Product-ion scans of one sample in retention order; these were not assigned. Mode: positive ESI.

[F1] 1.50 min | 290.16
m_z: [169.185, 227.039, 255.105, 273.025]
i: [6, 12, 11, 100]

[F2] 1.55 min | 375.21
m_z: [122.951, 246.111, 257.156, 277.060, 315.158, 330.259, 345.857, 357.234, 358.241, 359.157]
i: [33, 28, 20, 37, 26, 28, 22, 100, 75, 21]

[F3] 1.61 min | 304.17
m_z: [99.065, 111.131, 139.133, 185.190, 241.263, 259.309, 260.879, 269.118, 286.109, 287.147]
i: [12, 10, 10, 16, 12, 11, 16, 13, 21, 100]

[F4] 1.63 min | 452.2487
m_z: [95.109, 113.042, 123.123, 243.160, 245.222, 355.210, 407.254, 434.432, 435.370, 443.920]
i: [14, 14, 29, 16, 20, 20, 17, 100, 39, 13]

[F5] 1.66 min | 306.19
m_z: [115.007, 124.142, 147.193, 153.082, 243.119, 244.129, 261.007, 271.272, 288.281, 289.214]
i: [13, 26, 13, 18, 47, 14, 15, 18, 69, 100]

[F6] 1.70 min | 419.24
m_z: [111.032, 127.054, 149.034, 265.238, 293.261, 321.057, 362.294, 374.338, 401.082, 402.188]
i: [22, 32, 26, 23, 22, 24, 19, 33, 100, 58]

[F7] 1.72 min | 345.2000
m_z: [95.113, 97.108, 143.142, 251.225, 259.761, 283.263, 295.316, 301.258, 328.009, 329.154]
i: [7, 8, 8, 8, 7, 7, 14, 15, 30, 100]

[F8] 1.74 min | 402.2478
m_z: [181.127, 254.981, 304.878, 340.300, 342.934, 345.147, 358.254, 375.111, 385.161, 386.256]
i: [35, 23, 36, 32, 28, 22, 62, 35, 100, 90]

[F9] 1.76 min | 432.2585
m_z: [97.131, 113.097, 123.108, 157.128, 304.094, 353.087, 371.208, 389.157, 416.115, 417.102]
i: [15, 18, 17, 15, 19, 24, 34, 22, 27, 100]

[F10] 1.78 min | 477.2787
m_z: [347.247, 357.025, 417.952, 419.507, 432.019, 433.179, 442.338, 458.442, 459.263, 460.344]
i: [24, 35, 21, 28, 33, 28, 25, 58, 87, 100]

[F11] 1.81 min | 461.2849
m_z: [99.115, 141.078, 289.262, 341.187, 363.114, 398.268, 416.424, 417.294, 443.086, 444.277]
i: [49, 37, 32, 50, 44, 38, 56, 39, 98, 100]

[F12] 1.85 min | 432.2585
m_z: [99.084, 125.127, 171.154, 320.897, 327.242, 369.140, 387.384, 397.246, 414.334, 415.212]
i: [7, 9, 7, 8, 7, 14, 29, 21, 16, 100]

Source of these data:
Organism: Homo sapiens
Acquired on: LTQ Orbitrap Velos
Preparation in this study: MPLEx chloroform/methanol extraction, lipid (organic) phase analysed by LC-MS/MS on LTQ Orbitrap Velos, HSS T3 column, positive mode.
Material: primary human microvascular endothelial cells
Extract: MPLEx chloroform phase (lipids)
Treatment: mock infection
Time: 12 h
Method: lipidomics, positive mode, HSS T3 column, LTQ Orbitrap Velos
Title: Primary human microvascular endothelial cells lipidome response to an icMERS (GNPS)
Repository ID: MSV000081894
